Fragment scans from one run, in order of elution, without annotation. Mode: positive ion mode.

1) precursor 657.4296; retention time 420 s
107.0495 / 34
107.0666 / 16
119.0714 / 18
133.1018 / 21
149.0640 / 44
160.0858 / 16
161.0791 / 18
163.1091 / 25
164.1176 / 19
171.1291 / 15
203.1111 / 15
205.1213 / 20
219.1688 / 45
222.1188 / 19
226.0189 / 15
234.2039 / 15
259.1656 / 40
260.1720 / 20
267.1227 / 79
268.1234 / 30
269.0853 / 15
287.2413 / 18
308.2957 / 18
319.1466 / 17
323.1861 / 100
338.8528 / 16
345.7057 / 22
379.2626 / 17
415.1701 / 30
416.1824 / 35
426.7244 / 16
471.2368 / 26
477.2032 / 22
479.7545 / 16
528.2893 / 28
639.6934 / 18

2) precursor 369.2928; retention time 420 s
78.1113 / 2
158.0924 / 20
158.9370 / 18
172.1069 / 23
173.0771 / 15
175.1466 / 18
183.8528 / 11
209.0856 / 22
211.0935 / 12
215.1615 / 18
230.1490 / 15
233.8507 / 12
235.7600 / 22
246.1780 / 2
250.1475 / 13
256.0690 / 10
317.1337 / 8
336.2126 / 15
356.3071 / 13
356.7130 / 9
365.8036 / 5
367.1754 / 19
367.2592 / 14
367.6637 / 7
369.2954 / 100

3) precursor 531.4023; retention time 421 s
104.9977 / 100
106.0009 / 58
106.9950 / 44
107.9975 / 18
117.0687 / 28
119.0829 / 53
143.0615 / 22
145.1043 / 28
157.1030 / 22
159.0088 / 27
170.1152 / 19
184.8879 / 18
199.0297 / 30
250.1413 / 20
275.1067 / 24
294.0345 / 19
302.9511 / 22
316.1951 / 20
317.1373 / 24
320.2072 / 24
328.1738 / 22
334.1233 / 30
334.1938 / 28
350.8279 / 19
359.1381 / 19
370.2942 / 22
375.1475 / 25
401.1704 / 33
408.2336 / 32
424.4456 / 26
441.3118 / 26
478.2779 / 25
489.3182 / 30
493.3514 / 19
529.2982 / 17
529.4310 / 33

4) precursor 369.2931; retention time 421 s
120.0784 / 13
155.1878 / 27
196.1158 / 17
201.1723 / 20
232.1251 / 14
281.2514 / 19
287.1469 / 15
292.8344 / 11
308.2189 / 11
310.1403 / 7
325.2417 / 6
339.2303 / 7
369.2946 / 100

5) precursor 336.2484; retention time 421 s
52.9786 / 36
97.0577 / 39
106.0620 / 29
107.9313 / 20
111.0806 / 34
129.9426 / 31
135.1140 / 30
137.0948 / 25
150.0854 / 29
152.1014 / 11
164.9678 / 36
165.0931 / 29
178.9311 / 17
186.0209 / 32
187.0294 / 31
194.0850 / 74
195.0873 / 31
196.9376 / 26
197.9417 / 18
198.8584 / 25
201.0397 / 29
203.1392 / 33
205.1869 / 36
206.9364 / 21
207.8326 / 20
222.1545 / 36
224.1284 / 100
225.1524 / 29
275.2421 / 35
290.1396 / 21
294.1369 / 28
298.2510 / 28
303.3011 / 27
315.8554 / 31

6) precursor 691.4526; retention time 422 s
119.9875 / 31
132.9847 / 41
226.9535 / 29
236.0474 / 38
255.9162 / 28
303.0204 / 25
311.2770 / 30
313.1790 / 53
314.1880 / 32
335.2899 / 37
340.1842 / 42
343.2196 / 31
353.2292 / 39
370.3095 / 30
370.8306 / 34
413.2558 / 31
414.2639 / 30
454.3309 / 27
499.1955 / 29
511.2523 / 30
512.4366 / 32
519.2764 / 30
533.7126 / 37
553.2469 / 30
553.3770 / 38
555.2571 / 30
586.1713 / 36
620.3090 / 33
629.4051 / 35
632.3848 / 37
633.3261 / 34
640.3380 / 32
656.3988 / 40
687.4461 / 35
689.5247 / 55
691.4523 / 100

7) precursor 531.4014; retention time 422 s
89.9472 / 13
105.0000 / 100
106.0053 / 13
107.0851 / 15
117.0728 / 20
119.0844 / 98
120.0899 / 17
123.0813 / 22
133.0647 / 13
135.0699 / 13
137.0923 / 14
147.1154 / 17
149.1285 / 15
159.1200 / 13
163.0787 / 16
177.0257 / 17
179.1040 / 17
182.8900 / 12
195.0593 / 15
206.1914 / 16
237.1830 / 18
247.1186 / 14
263.1302 / 13
282.9259 / 13
290.8909 / 15
296.1849 / 14
307.1188 / 15
309.1697 / 13
346.2006 / 13
358.2329 / 17
374.8425 / 14
418.2512 / 14
422.2125 / 12
432.8971 / 20
485.3243 / 14
493.3420 / 15

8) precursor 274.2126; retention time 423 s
107.9684 / 4
139.1484 / 5
147.8842 / 5
174.0873 / 10
176.1092 / 5
186.1211 / 5
187.8249 / 4
214.1523 / 4
218.1467 / 6
230.1521 / 8
242.1503 / 5
243.1549 / 7
244.1685 / 22
245.1743 / 8
249.1354 / 7
258.1837 / 100
259.1891 / 52
259.9395 / 5
260.1947 / 7
274.2140 / 87

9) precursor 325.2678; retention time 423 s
67.9489 / 59
98.9813 / 40
106.0700 / 44
110.9714 / 49
112.9320 / 9
118.9453 / 42
120.0790 / 23
121.0999 / 59
125.1123 / 34
133.0993 / 43
150.9742 / 36
160.9592 / 55
175.0674 / 54
175.1175 / 42
178.9708 / 16
182.0944 / 45
185.1218 / 100
186.1184 / 27
198.1291 / 29
199.1306 / 43
207.1672 / 36
212.1354 / 46
213.1515 / 27
225.1666 / 52
229.0118 / 52
236.1450 / 47
240.1411 / 45
250.9948 / 32
264.1095 / 49
265.0095 / 44
282.1263 / 29
286.1726 / 29

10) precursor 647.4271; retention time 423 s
114.1005 / 18
129.9856 / 15
138.0120 / 19
147.1034 / 15
160.9556 / 19
185.8795 / 16
207.1385 / 19
242.0170 / 21
272.2482 / 18
286.1524 / 22
291.2014 / 17
296.1472 / 19
309.2292 / 30
315.8833 / 15
348.2524 / 24
361.2266 / 23
364.2555 / 17
364.2972 / 25
389.2364 / 21
400.8710 / 15
445.8722 / 17
513.4774 / 15
531.4107 / 15
536.3177 / 16
566.9348 / 20
575.3972 / 20
575.8939 / 19
576.3668 / 19
601.4006 / 20
604.4299 / 17
631.3990 / 16
633.3103 / 15
644.3982 / 18
645.4477 / 22
645.4971 / 17
647.4322 / 100

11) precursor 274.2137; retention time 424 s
230.1515 / 5
243.1616 / 7
244.1692 / 13
249.1339 / 4
258.1849 / 100
259.1903 / 23
260.1934 / 5
274.2155 / 46

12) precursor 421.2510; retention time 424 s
105.0026 / 35
109.0986 / 41
148.0755 / 50
151.0060 / 27
151.0794 / 34
151.1479 / 33
153.0496 / 100
158.9946 / 31
184.9852 / 32
199.1559 / 22
204.9672 / 37
209.1200 / 38
235.0483 / 31
239.1121 / 40
270.2324 / 32
277.2002 / 36
288.1628 / 34
309.1409 / 27
310.1331 / 28
320.2283 / 47
325.1481 / 12
345.0064 / 22
355.3307 / 30
361.2343 / 38
365.3163 / 42
372.3036 / 15
381.1892 / 27
383.2361 / 28
383.3452 / 12
386.2539 / 29
412.4265 / 13
417.9177 / 43
419.1882 / 11
419.2779 / 50
419.3716 / 42
421.2548 / 50

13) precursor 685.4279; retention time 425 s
94.0690 / 48
112.0476 / 41
134.0886 / 59
184.8897 / 39
245.1577 / 39
248.0959 / 41
267.1752 / 56
292.1635 / 37
307.1085 / 37
309.0264 / 39
315.1764 / 41
320.8270 / 50
323.1449 / 46
325.2666 / 51
335.1695 / 37
350.7718 / 54
403.1619 / 40
423.1832 / 43
435.2943 / 41
447.0669 / 37
447.7784 / 42
497.2537 / 46
541.7710 / 48
567.4328 / 46
569.3214 / 38
573.3129 / 41
597.4431 / 62
605.4828 / 46
607.4091 / 37
607.5317 / 38
658.4601 / 43
677.9649 / 44
682.4818 / 52
683.3951 / 77
683.4209 / 38
685.4349 / 100

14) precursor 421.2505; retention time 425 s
48.9397 / 19
97.0635 / 19
125.0601 / 36
126.0737 / 21
130.9837 / 20
135.0447 / 23
147.0889 / 20
153.0559 / 100
154.0539 / 15
155.0687 / 19
171.0658 / 20
178.9975 / 11
182.0865 / 14
184.8823 / 12
197.1247 / 19
219.0060 / 19
229.0782 / 9
249.1115 / 38
269.0230 / 12
272.2319 / 23
274.9612 / 12
275.0338 / 22
307.1782 / 15
309.1323 / 17
314.2089 / 12
328.1843 / 16
344.1529 / 13
352.2682 / 10
361.2418 / 17
362.2261 / 23
366.1879 / 13
379.2835 / 15
381.2280 / 15
418.4102 / 12
419.2796 / 28
421.2557 / 20

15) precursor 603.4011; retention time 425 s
122.0918 / 30
140.0421 / 35
176.0750 / 31
190.0657 / 36
191.0603 / 29
201.1125 / 26
206.1172 / 26
213.1167 / 28
219.1946 / 31
236.9778 / 28
237.1555 / 26
243.1113 / 24
249.1441 / 21
255.0919 / 33
269.8660 / 22
281.1077 / 33
315.2187 / 35
321.1942 / 27
344.1898 / 21
359.1868 / 30
361.2494 / 24
378.8417 / 30
461.3576 / 27
465.1962 / 24
482.3823 / 30
528.3458 / 22
533.4271 / 24
564.4354 / 23
565.3484 / 22
566.4564 / 27
591.4014 / 36
598.0952 / 24
600.3975 / 40
600.6729 / 27
601.3121 / 25
603.4100 / 100

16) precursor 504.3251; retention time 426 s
108.0822 / 30
109.0695 / 32
109.1111 / 45
121.0998 / 30
135.0468 / 32
143.0709 / 38
144.0750 / 30
147.0817 / 38
149.9268 / 27
177.0853 / 28
179.0668 / 27
181.0833 / 38
184.8961 / 29
196.0920 / 30
197.0809 / 79
210.0968 / 29
239.0936 / 42
253.1469 / 33
254.8790 / 34
281.1711 / 35
286.8061 / 26
288.2033 / 35
289.2957 / 29
305.1652 / 30
313.1760 / 30
333.1864 / 32
346.7869 / 33
355.1918 / 50
379.1633 / 29
393.1948 / 34
448.2965 / 30
463.2792 / 26
479.2574 / 26
501.3849 / 100
502.3441 / 26
502.3910 / 31

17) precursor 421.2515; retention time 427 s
65.9699 / 12
88.0170 / 14
107.0500 / 16
108.0821 / 19
110.1070 / 13
111.0447 / 11
112.8727 / 14
121.0952 / 12
123.1165 / 16
125.0594 / 27
135.0405 / 28
149.0214 / 15
153.0544 / 100
155.0611 / 15
162.1293 / 14
171.0644 / 30
184.8929 / 16
220.0881 / 13
226.1172 / 14
247.1372 / 16
249.1102 / 15
250.0558 / 15
253.0770 / 14
291.0755 / 12
305.1718 / 14
319.1176 / 13
321.1475 / 13
335.8180 / 12
341.8780 / 14
361.1922 / 18
361.2343 / 15
364.1450 / 14
365.1930 / 18
383.2317 / 14
402.2547 / 12
421.2570 / 24

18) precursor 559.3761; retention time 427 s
129.9877 / 12
146.9995 / 10
147.1153 / 12
172.0988 / 13
175.1489 / 11
184.8890 / 19
225.0798 / 10
226.9560 / 7
229.1924 / 8
266.0861 / 8
273.1486 / 9
277.2164 / 13
284.9918 / 8
287.1463 / 13
291.1774 / 12
308.0052 / 9
316.1726 / 9
330.1194 / 9
335.2055 / 10
395.2476 / 8
418.3527 / 8
473.3534 / 9
499.4213 / 7
510.8419 / 10
512.4537 / 10
517.3359 / 8
519.3207 / 7
520.3282 / 11
521.3821 / 8
532.1539 / 15
538.2089 / 8
542.4191 / 8
556.4589 / 8
556.5889 / 9
557.4571 / 9
559.3843 / 100

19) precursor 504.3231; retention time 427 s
87.8826 / 88
105.0698 / 80
127.0611 / 86
161.0565 / 58
163.1040 / 53
165.0876 / 62
197.0840 / 83
205.1494 / 61
233.1568 / 55
234.1091 / 56
236.1234 / 58
243.0431 / 73
247.0371 / 73
249.1030 / 56
271.2440 / 74
276.1702 / 79
285.2237 / 56
298.1967 / 77
302.9262 / 67
311.1606 / 71
320.1674 / 53
392.2042 / 58
437.8722 / 56
444.2972 / 65
447.2648 / 89
457.3472 / 64
484.3553 / 52
486.3417 / 56
501.2913 / 71
501.3763 / 89
501.4193 / 58
502.3067 / 59
502.3542 / 53
502.4328 / 56
502.7700 / 56
504.3244 / 100

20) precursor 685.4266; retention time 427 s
172.8830 / 25
198.8328 / 28
209.0593 / 43
226.9470 / 30
244.1767 / 54
247.8010 / 30
250.1408 / 44
265.0995 / 36
290.1763 / 30
291.2046 / 34
317.0090 / 38
335.2164 / 35
335.8836 / 29
343.2263 / 30
350.2682 / 45
352.9069 / 30
370.1556 / 26
372.2072 / 28
384.7528 / 24
421.2462 / 30
433.7959 / 32
447.0747 / 34
457.2493 / 25
502.6648 / 27
504.2994 / 35
549.4229 / 32
553.3929 / 24
555.3733 / 31
567.3420 / 27
569.3824 / 36
597.3207 / 27
607.4181 / 30
642.5043 / 29
655.9233 / 37
683.4199 / 62
685.4338 / 100

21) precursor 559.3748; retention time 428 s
144.0987 / 17
146.1199 / 26
159.0747 / 19
159.1324 / 19
184.8794 / 16
191.0931 / 23
192.8360 / 19
200.9885 / 23
210.1947 / 20
225.1425 / 18
227.0940 / 21
232.9715 / 18
270.1437 / 19
275.1358 / 17
306.8918 / 20
307.1220 / 19
313.1756 / 14
315.1795 / 16
335.2164 / 24
364.8708 / 14
372.1765 / 29
374.8461 / 22
411.2384 / 19
421.1501 / 21
446.2712 / 18
457.0195 / 21
464.2646 / 17
514.2801 / 30
521.3821 / 16
522.3734 / 14
542.4006 / 15
556.4245 / 17
557.3170 / 19
557.3592 / 26
557.4626 / 24
559.3745 / 100

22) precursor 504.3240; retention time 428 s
65.9214 / 77
70.0569 / 68
95.0851 / 59
114.0898 / 77
133.0992 / 70
145.0944 / 67
167.1348 / 61
175.0014 / 59
190.1176 / 82
197.0825 / 59
204.0845 / 61
218.1112 / 58
229.1924 / 71
237.1338 / 85
237.8024 / 53
254.1434 / 83
263.1236 / 53
275.1821 / 58
290.1255 / 73
303.9699 / 56
332.1804 / 53
333.1815 / 59
339.2920 / 77
378.0978 / 65
386.6760 / 58
390.1783 / 58
391.1902 / 67
404.7856 / 53
444.3073 / 70
445.2918 / 56
446.3070 / 62
501.3699 / 95
501.4116 / 64
502.3199 / 85
502.3693 / 100
504.3187 / 85

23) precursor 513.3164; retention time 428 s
143.0089 / 64
147.1177 / 70
160.0828 / 74
160.1258 / 62
163.0557 / 59
163.0821 / 68
164.0790 / 61
170.1096 / 100
170.9960 / 77
176.0827 / 54
181.0590 / 70
193.0517 / 54
195.0730 / 67
207.0621 / 57
215.1349 / 87
246.1588 / 51
247.1719 / 51
267.1001 / 55
282.2264 / 54
298.6974 / 52
305.0640 / 57
309.1265 / 72
315.8053 / 54
317.2075 / 51
317.8353 / 57
323.1588 / 61
335.2200 / 91
341.9074 / 52
343.1509 / 55
367.2891 / 51
368.3427 / 61
383.1771 / 70
384.1807 / 68
391.0996 / 58
456.2454 / 52
477.2936 / 55

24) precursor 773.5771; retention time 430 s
45.9390 / 14
90.9808 / 20
117.0965 / 18
158.9643 / 20
185.9962 / 12
203.1473 / 17
219.1730 / 100
220.1797 / 27
221.1761 / 13
235.1549 / 12
260.1392 / 22
303.1723 / 13
304.1852 / 17
305.1925 / 17
325.2519 / 18
335.2256 / 19
335.9202 / 18
339.1821 / 17
341.1351 / 15
346.7829 / 12
369.1837 / 14
436.1705 / 12
441.3319 / 13
454.2622 / 14
455.2916 / 24
462.2982 / 13
481.7482 / 13
491.3278 / 16
506.4473 / 16
509.3361 / 23
511.0219 / 14
511.3865 / 14
512.3502 / 16
559.3159 / 17
771.5264 / 12
773.5820 / 90

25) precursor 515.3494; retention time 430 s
76.1047 / 15
135.1115 / 14
139.1272 / 27
151.0377 / 19
159.1199 / 24
161.0237 / 20
167.1399 / 14
174.1334 / 16
194.0541 / 14
211.0556 / 16
213.0729 / 16
225.0530 / 18
236.1296 / 14
238.1064 / 22
244.1270 / 14
269.1599 / 16
273.8004 / 20
274.1793 / 18
281.1208 / 19
289.1736 / 18
291.8061 / 19
292.1905 / 17
335.7816 / 19
355.1915 / 21
371.2670 / 18
371.7734 / 19
396.6656 / 22
414.0526 / 17
414.1944 / 14
429.3922 / 17
441.1609 / 21
473.9557 / 18
495.0408 / 14
513.4168 / 27
513.4562 / 17
515.3529 / 100

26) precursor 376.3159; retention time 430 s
98.9550 / 68
115.9641 / 100
132.9592 / 73
135.8737 / 9
151.0695 / 45
157.0628 / 79
158.9568 / 57
177.9816 / 86
202.1075 / 38
219.9996 / 57
226.1591 / 59
249.1345 / 64
261.1418 / 91
271.2211 / 45
286.8025 / 68
302.1992 / 63
303.2763 / 46
306.1706 / 59
311.2695 / 50
314.8016 / 41
330.1412 / 73
336.2303 / 68
345.1281 / 46
360.1415 / 63
374.2568 / 54

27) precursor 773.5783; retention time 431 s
123.1189 / 14
129.9879 / 17
150.0317 / 13
164.1098 / 15
187.1110 / 14
203.1397 / 46
219.1739 / 100
220.0264 / 23
220.1386 / 13
220.1778 / 22
236.2644 / 17
239.1490 / 15
244.1272 / 16
247.1021 / 16
248.1336 / 17
249.1121 / 15
265.9598 / 13
284.8208 / 13
307.1992 / 16
376.8801 / 14
392.4001 / 19
400.2281 / 17
401.2219 / 15
451.2514 / 14
455.2856 / 16
469.3396 / 15
475.8777 / 14
478.3123 / 14
511.3600 / 19
551.4315 / 15
562.3521 / 15
689.3204 / 14
716.5060 / 14
761.2562 / 14
771.4055 / 13
773.5760 / 70

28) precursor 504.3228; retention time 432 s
55.0248 / 35
85.9584 / 34
107.0480 / 59
119.9482 / 32
123.1123 / 34
151.0378 / 32
153.8690 / 31
162.9035 / 33
163.1144 / 32
164.1124 / 30
190.1218 / 57
206.1169 / 37
207.2619 / 38
208.1254 / 30
210.1402 / 39
215.0388 / 30
215.0622 / 35
217.0868 / 32
219.1268 / 34
236.1362 / 56
237.1188 / 31
252.1220 / 30
257.0604 / 32
262.1692 / 30
292.8683 / 30
332.1732 / 32
332.2135 / 30
379.3379 / 42
388.2437 / 36
390.1814 / 33
392.1918 / 72
444.3113 / 80
465.2436 / 37
491.9904 / 39
501.3633 / 30
504.3235 / 100

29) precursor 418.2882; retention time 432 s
97.0262 / 36
119.0778 / 50
123.1167 / 65
132.0772 / 52
147.0793 / 47
149.9854 / 5
158.0999 / 30
171.0744 / 24
251.1495 / 43
279.1356 / 43
290.1631 / 45
303.9425 / 51
307.1632 / 42
327.0639 / 39
333.2664 / 40
353.1991 / 41
371.1639 / 31
371.2531 / 45
398.3168 / 41
399.2151 / 48
416.4177 / 32
418.2869 / 100

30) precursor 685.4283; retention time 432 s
103.9813 / 63
114.0900 / 68
121.9292 / 53
133.0879 / 63
153.0873 / 59
169.0524 / 54
174.0866 / 55
179.0428 / 61
191.1870 / 46
221.1113 / 46
272.1696 / 54
301.2350 / 53
303.1103 / 57
313.1126 / 74
315.2506 / 59
318.1481 / 50
338.2484 / 54
359.0285 / 51
359.3001 / 58
363.3142 / 47
371.2444 / 53
372.2538 / 46
407.2326 / 51
414.2191 / 47
425.2494 / 58
443.9329 / 47
445.2507 / 53
494.2623 / 47
534.0664 / 50
553.3917 / 50
607.4484 / 79
631.4788 / 54
651.2885 / 46
682.7881 / 64
683.1887 / 54
685.4285 / 100

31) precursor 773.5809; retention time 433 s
110.0591 / 13
113.0125 / 17
163.1098 / 16
203.1419 / 13
204.1645 / 15
208.8438 / 13
216.9871 / 12
219.1720 / 84
220.1707 / 25
233.1511 / 14
237.1341 / 14
242.8539 / 12
249.1191 / 16
263.1433 / 12
303.1699 / 22
315.2471 / 19
326.2186 / 12
332.1446 / 12
334.1172 / 13
337.1511 / 17
378.8341 / 12
440.2710 / 16
463.9222 / 13
498.3239 / 14
511.3421 / 13
533.0596 / 17
551.3989 / 15
603.3738 / 19
658.9302 / 13
693.4550 / 13
693.5127 / 16
693.9846 / 12
750.3889 / 13
763.9551 / 12
771.4577 / 15
773.5905 / 100

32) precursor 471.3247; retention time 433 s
133.0948 / 14
137.1250 / 16
140.8867 / 21
142.9305 / 21
161.0643 / 22
167.1376 / 17
181.0727 / 16
209.0567 / 13
212.9773 / 17
215.1235 / 16
216.1787 / 11
217.0370 / 23
224.0571 / 14
253.8632 / 19
259.1293 / 27
266.1709 / 18
273.2510 / 16
275.1494 / 13
280.1241 / 15
292.8989 / 14
297.0729 / 18
299.8169 / 20
308.7361 / 21
309.2259 / 13
310.9749 / 12
343.1456 / 21
390.0342 / 15
399.1276 / 16
415.3339 / 14
415.3704 / 14
449.2411 / 18
468.3355 / 18
468.3958 / 19
469.2876 / 14
469.4043 / 15
471.3276 / 100

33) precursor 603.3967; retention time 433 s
203.0568 / 78
210.8621 / 65
223.1374 / 100
234.1551 / 65
259.1165 / 62
264.1776 / 64
266.8663 / 72
269.1438 / 61
289.1503 / 61
290.2513 / 59
299.1176 / 65
325.2126 / 70
335.2606 / 55
345.8499 / 68
372.2192 / 84
375.2783 / 55
389.2209 / 58
396.1984 / 55
399.8954 / 54
409.2628 / 77
414.2840 / 61
414.3447 / 81
436.2084 / 62
439.2859 / 68
450.2331 / 61
463.1165 / 71
479.7979 / 72
489.4375 / 59
503.0895 / 83
521.4078 / 97
522.3695 / 55
535.7328 / 65
543.3785 / 72
545.3861 / 61
546.3022 / 81
559.3871 / 74

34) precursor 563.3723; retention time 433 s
119.0909 / 69
133.0741 / 74
198.0592 / 69
212.9918 / 59
234.0150 / 52
245.2357 / 93
248.0960 / 76
264.0708 / 57
283.2610 / 57
289.9225 / 59
291.1574 / 60
297.8247 / 72
307.8519 / 62
323.8574 / 57
357.2242 / 100
358.8776 / 66
359.2133 / 62
375.1280 / 60
415.4110 / 62
416.3040 / 69
423.2384 / 78
425.1345 / 45
425.2043 / 50
477.0595 / 53
479.2401 / 66
479.3403 / 95
483.1303 / 48
502.5093 / 62
520.3652 / 53
523.3690 / 79
525.3033 / 69
525.4178 / 50
547.4565 / 79
561.1444 / 83
561.3703 / 69
561.4544 / 62

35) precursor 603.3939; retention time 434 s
119.0886 / 35
150.0804 / 52
178.1118 / 33
184.8876 / 31
213.0411 / 31
223.1491 / 35
250.1315 / 35
268.1292 / 31
269.1633 / 32
271.1229 / 28
287.1431 / 31
289.1433 / 43
297.2065 / 31
302.1855 / 42
325.2054 / 31
333.1409 / 43
335.2458 / 32
352.1074 / 30
353.2063 / 37
374.1530 / 28
407.2926 / 48
417.2748 / 31
431.2394 / 35
438.3558 / 40
444.9816 / 32
462.7693 / 44
463.1929 / 30
489.7058 / 34
490.2918 / 29
491.2531 / 31
543.3618 / 51
551.7725 / 39
560.3852 / 41
562.4178 / 29
589.5052 / 28
603.3911 / 100

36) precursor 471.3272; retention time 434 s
62.8867 / 17
63.9869 / 14
72.0298 / 29
113.0675 / 16
129.9833 / 19
153.0847 / 17
163.1473 / 27
164.9395 / 33
172.1067 / 32
177.0985 / 26
185.1340 / 31
186.1673 / 29
219.1620 / 27
230.0914 / 29
243.8721 / 34
257.2262 / 29
266.1837 / 20
314.9148 / 3
316.2265 / 26
355.2142 / 28
372.8528 / 32
382.3090 / 25
386.3046 / 24
418.2146 / 22
436.3203 / 25
440.1328 / 18
454.2030 / 5
465.3033 / 11
467.6893 / 15
469.3209 / 32
469.3503 / 43
469.4021 / 27
471.3207 / 100

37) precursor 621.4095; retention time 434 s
133.9872 / 22
156.9431 / 22
172.0806 / 25
183.1138 / 28
193.0826 / 23
196.9905 / 23
217.0837 / 27
265.9597 / 27
277.0775 / 31
297.9825 / 24
309.2782 / 23
310.3082 / 30
323.7318 / 22
343.0606 / 24
349.8142 / 35
366.0354 / 28
379.1438 / 23
381.2978 / 25
401.2696 / 26
438.3183 / 23
460.2850 / 21
481.2699 / 31
503.3303 / 23
551.3284 / 23
551.6135 / 29
563.3906 / 23
568.0869 / 22
580.4884 / 26
581.4527 / 21
582.4514 / 29
618.4698 / 22
618.5507 / 22
618.6645 / 34
619.3898 / 24
619.4357 / 27
621.4150 / 100

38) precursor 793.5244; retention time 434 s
130.1513 / 29
186.8931 / 33
189.0462 / 21
190.1864 / 25
260.0947 / 27
265.9564 / 25
277.1470 / 20
308.3653 / 23
309.0892 / 19
309.2047 / 18
322.1901 / 25
343.1896 / 18
354.1796 / 17
362.8664 / 19
380.2569 / 35
396.4200 / 19
397.1971 / 28
419.1920 / 21
428.7863 / 17
460.9941 / 17
463.2790 / 19
530.3422 / 41
536.3270 / 18
537.3923 / 25
554.6891 / 23
587.3422 / 18
626.1577 / 23
632.9647 / 20
673.4786 / 17
675.2929 / 26
700.2852 / 20
737.4948 / 31
749.8922 / 21
790.5616 / 25
790.9590 / 22
793.5247 / 100

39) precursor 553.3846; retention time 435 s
47.0493 / 20
121.0998 / 21
149.0508 / 22
163.0534 / 21
170.8844 / 22
191.0137 / 19
191.1843 / 24
193.1792 / 18
207.0249 / 21
210.1287 / 24
218.1234 / 24
223.0636 / 20
225.0454 / 43
261.7440 / 21
265.0208 / 18
267.0024 / 32
267.9960 / 22
281.0479 / 30
282.0431 / 19
285.0053 / 31
299.0633 / 40
300.0648 / 21
313.1773 / 100
314.1824 / 43
315.1777 / 20
355.0717 / 38
356.1943 / 20
374.0648 / 21
415.8737 / 22
418.1865 / 20
439.2902 / 25
473.4279 / 24
511.1757 / 23
550.6188 / 48
551.4399 / 21
551.6207 / 48

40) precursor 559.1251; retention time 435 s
118.0917 / 10
184.8851 / 20
207.0342 / 16
209.1517 / 11
224.0214 / 11
225.0653 / 11
225.1280 / 11
231.2071 / 11
243.1363 / 11
250.1695 / 12
255.0603 / 11
268.0023 / 11
268.2109 / 11
283.2343 / 13
293.0898 / 10
300.0686 / 12
301.2282 / 10
302.8021 / 10
343.2379 / 11
351.0516 / 14
356.0704 / 14
357.8792 / 11
359.4058 / 12
391.2145 / 12
415.8331 / 12
418.1377 / 11
447.2270 / 11
469.0854 / 12
486.4348 / 13
487.3044 / 10
501.3189 / 11
520.4381 / 11
521.3693 / 15
549.3071 / 13
556.4530 / 11
559.1270 / 100

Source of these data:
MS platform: maXis
Study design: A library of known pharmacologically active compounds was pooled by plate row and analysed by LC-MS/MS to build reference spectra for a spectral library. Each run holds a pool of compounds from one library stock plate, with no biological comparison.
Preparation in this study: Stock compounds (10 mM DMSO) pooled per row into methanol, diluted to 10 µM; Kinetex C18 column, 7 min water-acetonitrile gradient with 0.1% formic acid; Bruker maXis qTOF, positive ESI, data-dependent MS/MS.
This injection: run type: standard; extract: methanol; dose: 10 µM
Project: NIH Pharmacologically Active Library
Accession: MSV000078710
